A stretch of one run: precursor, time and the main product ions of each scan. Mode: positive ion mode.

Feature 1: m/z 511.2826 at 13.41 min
peak	m/z	Relative intensity
1	101.0716	50
2	109.1058	73
3	142.9373	999
4	144.9280	50
5	162.9911	54
6	165.0101	54
7	190.9667	55
8	206.9761	46
9	209.2258	63
10	222.1126	59
11	233.1913	57
12	256.0886	48
13	339.2892	71
14	360.6667	57
15	361.1647	61
16	387.2094	55
17	488.2776	132
18	489.3100	69
19	494.4956	61
20	505.9016	61
21	508.3363	67
22	511.2837	239

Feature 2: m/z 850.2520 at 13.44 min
peak	m/z	Relative intensity
1	223.0655	432
2	224.0652	146
3	225.0444	286
4	239.0924	138
5	281.0499	144
6	285.0074	563
7	297.0820	244
8	299.0594	857
9	300.0642	292
10	341.0186	148
11	355.0670	999
12	356.0707	323
13	357.0710	159
14	359.0280	448
15	361.0193	181
16	371.0981	655
17	372.1034	211
18	429.0832	246
19	445.1175	461
20	446.1169	184
21	816.2472	131
22	850.2523	257

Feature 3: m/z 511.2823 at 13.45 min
peak	m/z	Relative intensity
1	123.1147	51
2	127.0399	51
3	142.9382	999
4	157.0077	52
5	160.9474	122
6	175.1472	54
7	232.0022	64
8	236.0617	59
9	254.2548	51
10	274.2816	46
11	361.1535	61
12	415.2158	41
13	488.2802	265
14	489.8553	41
15	508.7852	44
16	509.2519	57
17	509.5074	49
18	511.2837	318

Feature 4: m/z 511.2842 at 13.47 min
peak	m/z	Relative intensity
1	83.0829	79
2	134.1026	64
3	142.9366	999
4	146.9392	62
5	148.9384	81
6	153.1618	67
7	160.9436	72
8	176.8812	64
9	188.9675	84
10	208.0742	62
11	227.0273	62
12	254.2482	128
13	265.2518	64
14	369.3416	121
15	377.1964	67
16	452.2305	113
17	488.8030	84
18	489.2997	64
19	489.3603	72
20	489.8153	81
21	509.5001	190
22	511.2826	668

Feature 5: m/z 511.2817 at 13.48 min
peak	m/z	Relative intensity
1	142.9371	999
2	164.0814	42
3	181.1048	49
4	187.0201	45
5	254.2495	90
6	282.2769	100
7	295.1170	57
8	339.1510	44
9	426.8103	49
10	488.3053	67
11	493.1762	41
12	494.8371	54
13	509.2773	65
14	509.4324	48
15	509.5056	154
16	511.2864	274

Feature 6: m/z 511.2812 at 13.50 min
peak	m/z	Relative intensity
1	81.0693	43
2	95.0850	40
3	142.9374	999
4	147.1116	45
5	153.1636	54
6	160.9466	93
7	228.2202	48
8	282.2788	132
9	336.0485	50
10	337.2780	42
11	365.1966	46
12	441.5194	46
13	464.3995	63
14	489.8785	62
15	509.4633	45
16	509.5085	93
17	511.2859	268

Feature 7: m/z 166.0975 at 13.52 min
peak	m/z	Relative intensity
1	124.0859	639
2	125.0834	104
3	148.0842	237
4	166.0943	999

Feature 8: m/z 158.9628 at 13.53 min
peak	m/z	Relative intensity
1	90.9770	999

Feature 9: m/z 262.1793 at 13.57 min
peak	m/z	Relative intensity
1	125.0424	171
2	126.8397	121
3	159.9671	171
4	176.0013	243
5	189.0940	186
6	237.9950	86
7	245.1449	171
8	260.0972	193
9	262.1810	999

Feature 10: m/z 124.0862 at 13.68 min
peak	m/z	Relative intensity
1	123.0920	177
2	123.7458	16
3	124.0390	72
4	124.0860	999

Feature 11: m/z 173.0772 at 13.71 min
peak	m/z	Relative intensity
1	171.1631	77
2	173.0765	999

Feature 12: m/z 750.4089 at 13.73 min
peak	m/z	Relative intensity
1	148.9974	59
2	165.0148	44
3	184.0729	49
4	226.0360	42
5	229.1449	41
6	609.5043	46
7	655.3267	58
8	678.5859	69
9	693.3552	113
10	694.3817	42
11	709.3816	999
12	710.3801	348
13	711.3846	536
14	712.3818	190
15	747.4910	40

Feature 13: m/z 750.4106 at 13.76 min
peak	m/z	Relative intensity
1	387.2169	40
2	693.3547	51
3	694.3493	48
4	695.3506	42
5	709.3817	999
6	710.3828	484
7	711.3798	336
8	712.3814	196
9	713.3782	78

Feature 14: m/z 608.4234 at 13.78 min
peak	m/z	Relative intensity
1	216.9204	62
2	227.0971	55
3	228.1906	64
4	241.1185	51
5	260.8757	49
6	302.2163	57
7	350.7998	51
8	357.1489	46
9	359.0370	46
10	396.3657	73
11	402.7443	97
12	424.2141	53
13	426.9394	71
14	457.2839	49
15	487.0026	46
16	575.9716	79
17	605.4095	60
18	605.4729	49
19	605.7976	62
20	606.4454	79
21	606.5106	64
22	608.4196	999

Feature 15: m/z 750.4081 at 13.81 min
peak	m/z	Relative intensity
1	693.3448	91
2	709.3795	999
3	710.3834	407
4	711.3804	465
5	712.3816	148

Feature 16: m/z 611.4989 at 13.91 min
peak	m/z	Relative intensity
1	147.1076	73
2	201.1409	68
3	213.0822	66
4	216.9176	126
5	249.3033	89
6	299.2346	60
7	306.0005	71
8	311.3166	58
9	325.2608	58
10	356.2320	79
11	407.0255	79
12	447.2734	60
13	511.4037	123
14	551.4219	73
15	552.4578	81
16	578.5146	76
17	584.4016	113
18	608.4416	58
19	608.6650	76
20	609.4331	71
21	609.4842	333
22	611.4973	999

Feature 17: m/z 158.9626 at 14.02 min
peak	m/z	Relative intensity
1	90.9759	999
2	100.0761	58
3	158.9639	125

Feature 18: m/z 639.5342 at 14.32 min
peak	m/z	Relative intensity
1	177.1558	76
2	196.1428	128
3	278.1823	99
4	311.1441	79
5	327.3388	108
6	337.1609	69
7	450.1078	95
8	503.2399	66
9	527.7603	56
10	573.3524	128
11	574.5396	69
12	582.4664	66
13	633.4296	62
14	636.1208	85
15	636.5082	62
16	636.5533	108
17	636.9326	59
18	637.1860	79
19	637.4272	69
20	637.5233	332
21	637.5784	122
22	639.5320	999

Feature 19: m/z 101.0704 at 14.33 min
peak	m/z	Relative intensity
1	100.5030	26
2	101.0692	999
3	101.1455	51
4	101.2426	71

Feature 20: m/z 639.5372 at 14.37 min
peak	m/z	Relative intensity
1	101.0694	105
2	174.2221	79
3	245.2232	41
4	247.2092	56
5	254.2770	44
6	300.1463	49
7	327.3459	61
8	331.2630	49
9	332.2578	82
10	406.2769	41
11	527.4817	77
12	565.5753	54
13	591.5860	61
14	636.4196	54
15	636.5126	51
16	636.5454	41
17	636.6289	51
18	636.9702	54
19	637.4932	215
20	637.5289	290
21	637.6030	59
22	639.5319	999

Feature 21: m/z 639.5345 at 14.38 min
peak	m/z	Relative intensity
1	116.8640	76
2	162.0617	42
3	302.9625	43
4	305.9820	45
5	310.2841	51
6	328.9537	47
7	330.2449	43
8	337.3454	38
9	446.3645	34
10	448.7840	45
11	451.4294	83
12	558.1406	36
13	573.5198	60
14	576.5413	40
15	595.5162	40
16	606.4300	36
17	607.8998	57
18	636.4524	72
19	637.5197	91
20	637.6683	55
21	637.9276	47
22	639.5350	999

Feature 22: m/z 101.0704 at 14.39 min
peak	m/z	Relative intensity
1	100.6851	35
2	101.0706	999

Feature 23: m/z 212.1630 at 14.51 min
peak	m/z	Relative intensity
1	130.0844	999
2	145.0749	104
3	153.1653	83
4	170.1891	328
5	212.1616	738

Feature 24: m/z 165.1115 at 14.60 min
peak	m/z	Relative intensity
1	84.0827	79
2	109.0795	141
3	124.0839	138
4	125.0718	187
5	145.9513	39
6	147.0851	151
7	148.0851	138
8	165.1084	999

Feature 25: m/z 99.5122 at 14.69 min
peak	m/z	Relative intensity
1	87.0442	60
2	88.0055	569
3	89.0025	281
4	96.0100	102
5	97.0099	999
6	98.0037	45

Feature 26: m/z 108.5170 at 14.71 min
peak	m/z	Relative intensity
1	77.0031	105
2	77.9974	54
3	86.0067	219
4	86.8750	46
5	87.0043	999
6	96.0086	418
7	97.0103	161
8	98.0132	696
9	98.9496	102
10	100.0154	46
11	101.0105	71
12	105.0004	46
13	107.0150	121

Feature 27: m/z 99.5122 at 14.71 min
peak	m/z	Relative intensity
1	78.9994	61
2	87.0041	116
3	88.0042	495
4	89.0023	178
5	96.0095	113
6	97.0099	999
7	98.0061	195

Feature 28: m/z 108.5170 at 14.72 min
peak	m/z	Relative intensity
1	77.9990	120
2	82.0470	45
3	82.9963	94
4	86.0060	194
5	87.0043	999
6	95.0108	197
7	96.0095	494
8	98.0135	454
9	99.9502	42

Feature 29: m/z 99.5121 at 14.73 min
peak	m/z	Relative intensity
1	77.9990	51
2	78.9989	134
3	87.0039	422
4	88.0048	345
5	88.9993	73
6	96.0081	273
7	97.0094	999
8	98.0065	176

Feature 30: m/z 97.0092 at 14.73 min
peak	m/z	Relative intensity
1	77.9970	182
2	87.0032	999
3	88.0071	136
4	94.0105	216
5	95.0084	102

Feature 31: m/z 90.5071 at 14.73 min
peak	m/z	Relative intensity
1	77.9997	103
2	79.0000	61
3	87.0045	999
4	88.0044	261
5	88.0237	47

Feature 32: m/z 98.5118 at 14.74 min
peak	m/z	Relative intensity
1	77.9984	149
2	83.9994	44
3	86.0051	62
4	87.0037	882
5	88.0045	366
6	89.0005	41
7	95.0103	67
8	96.0092	999
9	96.9814	76
10	97.0095	444

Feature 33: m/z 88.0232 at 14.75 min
peak	m/z	Relative intensity
1	74.9385	196
2	77.0025	432
3	77.9981	948
4	82.9968	412
5	86.0069	999

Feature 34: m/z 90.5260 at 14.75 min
peak	m/z	Relative intensity
1	77.9996	98
2	79.0005	49
3	87.0041	999
4	88.0045	214

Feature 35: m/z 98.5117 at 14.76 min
peak	m/z	Relative intensity
1	77.9999	163
2	86.0069	112
3	87.0043	999
4	88.0046	133
5	90.9480	59
6	95.0114	82
7	96.0093	612
8	97.0088	144

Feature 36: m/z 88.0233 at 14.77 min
peak	m/z	Relative intensity
1	76.9971	75
2	77.9993	343
3	82.9993	147
4	86.0054	999
5	86.0792	132

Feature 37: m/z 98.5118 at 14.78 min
peak	m/z	Relative intensity
1	77.9991	109
2	78.9975	42
3	86.0069	51
4	87.0042	999
5	88.0063	80
6	90.9472	87
7	95.0114	56
8	95.0310	51
9	96.0097	783
10	97.0083	88

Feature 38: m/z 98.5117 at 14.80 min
peak	m/z	Relative intensity
1	77.9997	125
2	86.0052	45
3	87.0046	999
4	87.0509	49
5	90.9473	56
6	95.0106	51
7	96.0090	940
8	97.0087	118

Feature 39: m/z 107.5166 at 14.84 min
peak	m/z	Relative intensity
1	75.0106	336
2	77.0017	553
3	84.0123	419
4	86.0066	764
5	86.0271	74
6	87.0057	161
7	89.9513	101
8	93.0209	433
9	93.0370	152
10	95.0133	999

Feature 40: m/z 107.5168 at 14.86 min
peak	m/z	Relative intensity
1	75.0104	245
2	77.0009	419
3	84.0137	419
4	84.0971	119
5	86.0071	741
6	87.0038	195
7	89.0282	110
8	90.0041	97
9	93.0047	140
10	93.0222	999
11	95.0117	233
12	96.0110	207
13	103.9296	152

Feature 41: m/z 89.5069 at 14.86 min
peak	m/z	Relative intensity
1	77.9992	85
2	86.0065	82
3	87.0039	999

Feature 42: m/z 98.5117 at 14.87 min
peak	m/z	Relative intensity
1	77.9993	82
2	86.0074	87
3	87.0040	999
4	90.9470	59
5	96.0092	693

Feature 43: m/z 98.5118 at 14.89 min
peak	m/z	Relative intensity
1	77.9989	96
2	86.0061	54
3	87.0043	999
4	90.9486	71
5	96.0093	650

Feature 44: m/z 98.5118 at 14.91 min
peak	m/z	Relative intensity
1	77.9995	121
2	87.0042	999
3	95.0123	98
4	96.0096	596
5	97.0089	43

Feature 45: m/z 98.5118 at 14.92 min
peak	m/z	Relative intensity
1	77.9987	89
2	86.0057	50
3	87.0042	999
4	90.9471	43
5	96.0092	667
6	97.0088	63

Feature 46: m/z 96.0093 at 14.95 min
peak	m/z	Relative intensity
1	77.9989	113
2	86.0064	250
3	87.0049	999
4	90.9494	77
5	96.0085	593

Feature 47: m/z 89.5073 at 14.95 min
peak	m/z	Relative intensity
1	77.9995	154
2	86.0073	54
3	87.0045	999
4	88.0043	42

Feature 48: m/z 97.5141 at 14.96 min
peak	m/z	Relative intensity
1	77.9987	88
2	86.0072	176
3	87.0043	999
4	90.9478	118
5	96.0094	309

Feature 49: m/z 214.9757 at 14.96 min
peak	m/z	Relative intensity
1	90.9064	109
2	90.9469	442
3	100.9434	189
4	108.9574	149
5	113.9635	92
6	132.9582	918
7	142.9534	172
8	148.9747	130
9	149.9587	561
10	150.9678	999
11	155.9744	257
12	167.9703	158
13	168.9764	95
14	172.9787	131
15	173.9597	382
16	173.9812	237
17	174.9758	140
18	190.9876	171
19	191.9716	951
20	192.9810	133
21	207.9837	97
22	209.9827	579

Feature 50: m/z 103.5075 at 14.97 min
peak	m/z	Relative intensity
1	74.9365	79
2	79.0172	392
3	81.9406	123
4	88.0228	999
5	91.9561	111
6	97.0228	290
7	97.1118	59
8	99.0045	123
9	100.0338	218

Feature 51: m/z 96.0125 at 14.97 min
peak	m/z	Relative intensity
1	77.9994	140
2	82.9977	68
3	85.0085	53
4	86.0064	268
5	87.0049	999
6	90.9479	86
7	96.0090	436

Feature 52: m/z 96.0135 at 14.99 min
peak	m/z	Relative intensity
1	78.0003	165
2	86.0075	230
3	87.0043	999
4	90.9477	182
5	96.0104	484

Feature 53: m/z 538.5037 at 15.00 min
peak	m/z	Relative intensity
1	291.1006	172
2	330.9619	157
3	331.8244	221
4	345.1820	162
5	347.1856	162
6	384.2260	162
7	388.8547	187
8	425.3271	172
9	433.8117	167
10	446.7561	197
11	458.9116	157
12	473.1198	305
13	493.1157	261
14	495.1242	167
15	498.4914	157
16	504.9036	172
17	507.4989	271
18	509.9989	999
19	513.1443	187
20	515.1375	217
21	516.1495	305
22	528.0070	182

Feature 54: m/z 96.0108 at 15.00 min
peak	m/z	Relative intensity
1	77.9990	111
2	86.0083	147
3	87.0044	999
4	90.9481	74
5	96.0101	415

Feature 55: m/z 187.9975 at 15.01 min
peak	m/z	Relative intensity
1	84.9582	270
2	89.9399	345
3	90.9468	477
4	98.9743	999
5	114.9679	544
6	117.9786	252
7	118.9467	292
8	118.9657	239
9	119.9479	234
10	119.9730	376
11	123.9456	225
12	136.9534	256
13	141.9572	362
14	145.9256	243
15	153.9532	270
16	155.9755	393
17	162.9881	411
18	163.9371	548
19	163.9634	261
20	164.9844	504
21	173.9828	508
22	181.9493	941

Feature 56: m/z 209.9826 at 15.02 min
peak	m/z	Relative intensity
1	81.0716	181
2	84.9591	999
3	88.9533	148
4	90.9466	152
5	100.9473	164
6	125.9861	596
7	130.9641	333
8	131.9741	275
9	137.9639	160
10	143.9988	428
11	158.9768	284
12	161.9757	238
13	165.9640	148
14	165.9876	333
15	167.1219	181
16	170.9890	177
17	171.9677	259
18	186.9281	148
19	193.9454	247
20	204.9416	181
21	207.9928	177
22	208.1375	185

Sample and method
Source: Mus musculus
Acquired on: maXis
Preparation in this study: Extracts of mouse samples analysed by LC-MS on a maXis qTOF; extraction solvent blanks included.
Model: MUP-uPA
Genotype: wild type
Title: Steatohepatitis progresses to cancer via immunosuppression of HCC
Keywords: HCC, NAFLD, NASH
